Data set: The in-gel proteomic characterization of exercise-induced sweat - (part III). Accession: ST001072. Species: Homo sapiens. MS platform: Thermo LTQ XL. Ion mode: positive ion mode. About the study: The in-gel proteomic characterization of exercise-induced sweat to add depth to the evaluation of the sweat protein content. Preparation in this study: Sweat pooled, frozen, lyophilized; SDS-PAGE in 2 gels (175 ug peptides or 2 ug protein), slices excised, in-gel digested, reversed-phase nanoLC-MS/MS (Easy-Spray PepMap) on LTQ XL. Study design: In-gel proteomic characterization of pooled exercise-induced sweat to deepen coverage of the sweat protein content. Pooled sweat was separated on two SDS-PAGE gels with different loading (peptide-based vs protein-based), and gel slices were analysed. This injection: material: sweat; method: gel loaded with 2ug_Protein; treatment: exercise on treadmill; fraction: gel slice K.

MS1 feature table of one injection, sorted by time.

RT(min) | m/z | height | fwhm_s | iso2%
59.53 | 964.711 | 5.1e4 | 25 | 16
59.53 | 621.416 | 4.8e4 | 76 | -
59.53 | 970.669 | 3.1e4 | 25 | -
59.53 | 948.689 | 2.8e3 | 42 | -
59.53 | 591.369 | 2.3e3 | 68 | -
59.53 | 503.317 | 9.8e2 | 59 | -
59.67 | 661.447 | 1.7e3 | 34 | -
59.67 | 665.444 | 6.4e2 | 51 | -
59.95 | 639.626 | 1.2e4 | 34 | -
59.95 | 563.374 | 8.9e3 | 76 | -
59.95 | 962.660 | 8.4e3 | 25 | -
59.95 | 619.400 | 7.6e3 | 76 | -
59.95 | 505.332 | 4.0e3 | 68 | -
59.95 | 623.422 | 3.9e3 | 59 | -
59.95 | 678.445 | 3.0e3 | 68 | -
59.95 | 561.359 | 2.1e3 | 76 | -
59.95 | 533.328 | 9.3e2 | 51 | -
59.95 | 592.372 | 8.3e2 | 42 | -
59.95 | 407.275 | 6.9e2 | 51 | -
59.95 | 650.413 | 6.9e2 | 51 | -
59.95 | 389.249 | 4.9e2 | 50 | -
60.09 | 352.338 | 4.8e4 | 42 | 3
60.09 | 712.249 | 3.6e4 | 42 | -
60.09 | 734.230 | 6.0e3 | 42 | -
60.09 | 398.240 | 3.6e3 | 42 | -
60.09 | 674.503 | 3.6e3 | 42 | -
60.09 | 643.585 | 3.0e3 | 42 | -
60.09 | 756.212 | 2.2e3 | 34 | -
60.09 | 405.320 | 1.4e3 | 34 | -
60.09 | 509.454 | 6.9e2 | 34 | -
60.23 | 804.274 | 2.0e4 | 33 | -
60.23 | 381.278 | 1.8e4 | 58 | -
60.23 | 397.273 | 4.6e3 | 33 | -
60.23 | 371.162 | 3.9e3 | 33 | -
60.23 | 607.173 | 3.3e3 | 41 | -
60.23 | 383.294 | 3.0e3 | 33 | -
60.23 | 411.121 | 2.7e3 | 33 | -
60.23 | 441.296 | 2.6e3 | 50 | -
60.23 | 531.142 | 2.5e3 | 33 | -
60.23 | 419.314 | 1.8e3 | 42 | -
60.23 | 475.376 | 1.7e3 | 33 | -
60.23 | 365.284 | 1.6e3 | 33 | -
60.23 | 358.240 | 1.3e3 | 33 | -
60.23 | 379.263 | 1.3e3 | 49 | -
60.23 | 565.517 | 1.3e3 | 34 | -
60.37 | 642.386 | 2.9e3 | 58 | -
60.37 | 627.851 | 2.7e3 | 73 | -
60.37 | 357.146 | 1.4e3 | 25 | -
60.37 | 833.310 | 1.1e3 | 33 | -
60.51 | 372.099 | 6.3e3 | 41 | -
60.51 | 842.508 | 2.4e3 | 65 | -
60.51 | 912.987 | 2.3e3 | 57 | -
60.64 | 704.621 | 4.5e4 | 64 | -
60.64 | 940.829 | 4.4e4 | 33 | -
60.64 | 946.819 | 3.7e4 | 24 | -
60.64 | 951.809 | 2.0e4 | 24 | -
60.64 | 909.493 | 1.3e4 | 41 | -
60.64 | 950.491 | 1.2e4 | 24 | -
60.64 | 584.799 | 9.7e3 | 64 | -
60.64 | 874.978 | 6.8e3 | 49 | -
60.64 | 958.467 | 5.0e3 | 65 | -
60.64 | 395.257 | 2.5e3 | 49 | -
60.77 | 944.493 | 4.2e4 | 33 | -
60.77 | 798.372 | 2.6e4 | 49 | -
60.77 | 1069.525 | 1.5e4 | 49 | -
60.77 | 709.121 | 1.3e4 | 33 | -
60.77 | 669.329 | 1.2e4 | 41 | -
60.77 | 708.870 | 1.2e4 | 41 | -
60.77 | 499.747 | 6.7e3 | 33 | -
60.77 | 526.260 | 5.8e3 | 33 | -
60.77 | 641.341 | 5.2e3 | 49 | -
60.77 | 1169.596 | 4.8e3 | 41 | -
60.77 | 936.480 | 4.7e3 | 57 | -
60.77 | 907.986 | 4.3e3 | 81 | -
60.91 | 925.688 | 6.4e3 | 49 | -
60.91 | 998.488 | 6.3e3 | 41 | -
61.05 | 1112.779 | 1.8e4 | 33 | -
61.05 | 1112.978 | 1.8e4 | 24 | -
61.05 | 1113.178 | 1.3e4 | 24 | -
61.05 | 1116.376 | 1.2e4 | 32 | -
61.05 | 1113.379 | 1.2e4 | 32 | -
61.05 | 1115.979 | 1.1e4 | 24 | -
61.05 | 927.482 | 1.1e4 | 48 | -
61.05 | 1113.581 | 1.0e4 | 24 | -
61.05 | 1014.993 | 7.3e3 | 24 | -
61.05 | 930.481 | 6.9e3 | 41 | -
61.05 | 1112.578 | 5.9e3 | 41 | -
61.05 | 1015.495 | 3.3e3 | 40 | -
61.19 | 927.649 | 1.0e4 | 48 | -
61.19 | 936.147 | 2.9e3 | 49 | -
61.19 | 700.868 | 2.5e3 | 41 | -
61.19 | 394.300 | 2.4e3 | 100 | -
61.19 | 657.233 | 1.9e3 | 49 | -
61.32 | 802.258 | 7.8e3 | 37 | -
61.32 | 830.289 | 3.6e3 | 40 | -
61.32 | 857.634 | 2.3e3 | 75 | -
61.32 | 906.257 | 1.3e3 | 45 | -
61.58 | 382.043 | 1.9e3 | 113 | -
61.66 | 393.296 | 9.3e3 | 93 | -
61.66 | 367.991 | 4.5e3 | 89 | -
62.06 | 541.119 | 9.9e2 | 36 | -
62.12 | 637.092 | 1.2e3 | 91 | -
62.12 | 611.184 | 1.0e3 | 30 | -
62.15 | 376.898 | 3.0e3 | 14 | -
62.15 | 374.903 | 1.2e3 | 27 | -
62.15 | 428.840 | 1.0e3 | 22 | -
62.15 | 363.022 | 5.6e2 | 21 | -
62.19 | 833.236 | 1.4e3 | 43 | -
62.34 | 352.339 | 2.3e3 | 17 | -
62.43 | 402.963 | 7.2e2 | 28 | -
62.47 | 476.380 | 1.1e3 | 26 | -
62.53 | 414.269 | 8.7e2 | 57 | -
62.64 | 682.228 | 1.1e3 | 25 | -
62.73 | 433.080 | 1.2e3 | 58 | -
62.73 | 799.181 | 8.9e2 | 62 | -
62.73 | 1039.272 | 7.3e2 | 17 | -
62.73 | 358.888 | 6.7e2 | 23 | -
62.77 | 375.853 | 9.4e2 | 43 | -
63.03 | 413.361 | 9.2e2 | 31 | -
63.03 | 369.372 | 6.5e2 | 54 | -
63.11 | 433.887 | 1.1e3 | 98 | -
63.11 | 412.793 | 7.9e2 | 43 | -
63.11 | 357.843 | 6.7e2 | 27 | -
63.22 | 350.787 | 1.5e3 | 55 | -
63.29 | 1037.269 | 7.4e2 | 61 | -
63.35 | 431.068 | 1.2e3 | 29 | -
63.41 | 800.183 | 8.6e2 | 57 | -
63.48 | 414.268 | 7.9e2 | 35 | -
